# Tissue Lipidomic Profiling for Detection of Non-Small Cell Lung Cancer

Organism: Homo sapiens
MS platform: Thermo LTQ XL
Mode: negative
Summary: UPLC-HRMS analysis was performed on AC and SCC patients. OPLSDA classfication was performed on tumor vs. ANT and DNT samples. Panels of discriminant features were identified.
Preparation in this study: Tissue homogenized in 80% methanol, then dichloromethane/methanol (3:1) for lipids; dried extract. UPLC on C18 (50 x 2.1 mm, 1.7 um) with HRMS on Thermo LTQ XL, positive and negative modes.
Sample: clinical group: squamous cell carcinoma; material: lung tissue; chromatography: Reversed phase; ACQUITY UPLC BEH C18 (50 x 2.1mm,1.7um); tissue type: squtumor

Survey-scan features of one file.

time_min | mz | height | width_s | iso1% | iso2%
13.94 | 995.6682 | 7.8e4 | 19 | - | -
13.96 | 882.7049 | 5.1e5 | 9 | 57 | 20
13.96 | 771.6393 | 4.8e5 | 8 | 46 | -
13.96 | 698.6303 | 4.6e5 | 10 | 53 | -
13.96 | 748.5102 | 2.5e5 | 14 | 51 | -
13.96 | 876.6445 | 2.1e5 | 9 | - | -
13.96 | 182.0461 | 9.5e4 | 50 | - | -
13.96 | 223.0620 | 8.3e4 | 80 | - | -
13.96 | 754.6565 | 7.7e4 | 20 | - | -
13.96 | 164.0635 | 6.9e4 | 13 | - | -
13.96 | 165.0398 | 6.5e4 | 13 | - | -
13.98 | 1031.7330 | 6.8e4 | 9 | - | -
14.00 | 852.6480 | 5.5e5 | 8 | 48 | -
14.00 | 898.6555 | 2.1e5 | 10 | 68 | -
14.00 | 868.6062 | 1.4e5 | 10 | - | -
14.00 | 1142.7350 | 1.1e5 | 9 | - | -
14.00 | 163.0503 | 8.9e4 | 73 | - | -
14.00 | 235.0623 | 8.4e4 | 5 | - | -
14.00 | 163.0139 | 8.1e4 | 66 | - | -
14.02 | 938.5959 | 3.1e5 | 8 | 48 | -
14.02 | 810.6831 | 2.4e5 | 10 | - | -
14.02 | 473.2827 | 9.6e4 | 43 | - | -
14.02 | 895.7001 | 6.2e4 | 6 | - | -
14.02 | 1002.7523 | 6.2e4 | 6 | - | -
14.02 | 221.0819 | 4.9e4 | 13 | - | -
14.04 | 712.6287 | 3.1e5 | 5 | - | -
14.04 | 860.6512 | 2.3e5 | 16 | - | -
14.04 | 1000.7497 | 1.2e5 | 12 | - | -
14.04 | 895.6255 | 1.0e5 | 13 | - | -
14.04 | 902.6888 | 1.0e5 | 19 | - | -
14.04 | 649.6329 | 9.6e4 | 7 | - | -
14.04 | 680.5762 | 7.7e4 | 10 | - | -
14.04 | 191.0454 | 5.3e4 | 17 | - | -
14.06 | 664.6255 | 3.3e5 | 14 | 51 | -
14.06 | 648.6271 | 1.2e5 | 7 | - | -
14.06 | 144.0654 | 7.5e4 | 23 | - | -
14.06 | 886.5549 | 5.3e4 | 13 | - | -
14.06 | 212.0459 | 5.0e4 | 13 | - | -
14.08 | 685.6126 | 3.1e5 | 9 | 62 | -
14.08 | 737.6111 | 2.4e5 | 7 | - | -
